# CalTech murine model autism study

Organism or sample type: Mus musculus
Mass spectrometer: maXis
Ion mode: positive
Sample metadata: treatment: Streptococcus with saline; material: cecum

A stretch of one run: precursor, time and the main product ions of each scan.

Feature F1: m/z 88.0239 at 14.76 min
78.0006 33
85.0068 13
86.0052 100
88.0253 14

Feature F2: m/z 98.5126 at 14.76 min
74.9359 2
76.9802 1
78.0010 5
82.9986 4
86.0064 5
86.9081 2
86.9846 4
87.0053 89
89.0808 2
90.9475 10
95.0114 3
96.0099 100

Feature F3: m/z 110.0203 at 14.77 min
78.0002 7
86.0073 4
87.0052 100
90.9491 3
95.0130 3
96.0103 78
97.0092 5
98.0139 3
99.0139 28
99.9483 7
105.0151 10
106.0153 3
108.0201 2
110.0208 7

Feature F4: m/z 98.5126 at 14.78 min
77.9966 4
86.0069 4
87.0044 100
87.9986 2
88.9528 2
90.9488 7
95.0115 6
95.9798 2
96.0099 82
97.0118 6

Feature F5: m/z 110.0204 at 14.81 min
77.9982 6
86.0071 4
87.0053 100
88.0041 2
95.0120 5
96.0100 69
97.0100 4
98.0132 11
99.0140 19
99.9480 3
105.0155 5
106.0156 2
108.0188 4
110.0205 8

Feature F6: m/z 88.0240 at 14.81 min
78.0001 71
86.0086 100
88.0224 9

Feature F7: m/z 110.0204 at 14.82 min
78.0000 8
86.0076 4
87.0048 100
95.0125 5
96.0099 84
97.0108 6
98.0145 8
99.0140 21
99.9489 2
100.0172 2
105.0152 10
106.0174 3
108.0194 5
110.0217 7

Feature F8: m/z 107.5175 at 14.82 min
75.0112 23
78.0011 21
86.0069 74
87.0064 26
95.0102 100
96.0059 19
98.0150 51
104.9917 25

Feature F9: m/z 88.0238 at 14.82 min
77.9980 39
86.0089 100
88.0230 29

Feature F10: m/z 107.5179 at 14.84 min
77.0032 15
86.0076 100
87.0062 28
92.9655 8
93.0057 21
93.0219 30
95.0122 58
96.0097 22
99.0086 10
105.0323 11

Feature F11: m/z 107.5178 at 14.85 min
83.9833 36
85.0065 34
86.0082 89
87.0049 28
93.0212 100
94.9985 24
95.0110 20
96.0103 33
98.0134 25
102.0261 20

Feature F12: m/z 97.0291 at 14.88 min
86.0073 8
87.0039 100
90.9503 6
95.0118 41

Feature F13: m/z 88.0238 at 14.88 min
86.0059 100

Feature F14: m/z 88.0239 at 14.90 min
78.0010 100
86.0072 73

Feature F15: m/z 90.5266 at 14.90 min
77.9997 5
81.9376 4
87.0049 100
88.0229 21

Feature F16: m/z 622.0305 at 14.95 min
182.9741 8
204.9723 7
245.9344 14
247.9278 10
259.0941 8
267.9375 9
269.9315 15
285.9523 12
289.9425 20
291.9394 12
336.9519 9
393.9772 10
558.0405 9
622.0285 100

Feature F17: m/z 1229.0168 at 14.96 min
132.9913 30
251.8730 23
276.2019 24
304.9427 29
648.9061 29
872.9742 34
984.9734 67
985.9833 63
1068.4207 40
1077.5415 39
1096.9797 100
1097.9924 42
1099.0006 33
1190.3778 34

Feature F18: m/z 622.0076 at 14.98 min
351.9529 20
371.2093 19
393.9675 19
415.9620 39
416.9565 23
476.0039 26
477.9968 37
538.8716 20
539.9995 100
562.8276 23
591.0465 23
597.0998 20
606.8466 22
613.1329 25

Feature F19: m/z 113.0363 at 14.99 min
83.9971 8
88.0018 8
88.0230 11
88.9993 34
90.9478 100
92.0069 10
97.0098 91
98.9486 10
100.9434 15
101.9475 9
102.0367 10
106.0144 25
107.0149 11
109.0171 16

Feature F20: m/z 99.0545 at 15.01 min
78.0002 14
79.0166 3
80.0135 3
82.9975 4
86.0063 4
87.0056 100
87.1229 2
88.0033 4
90.9488 13
96.0104 69
97.0085 4
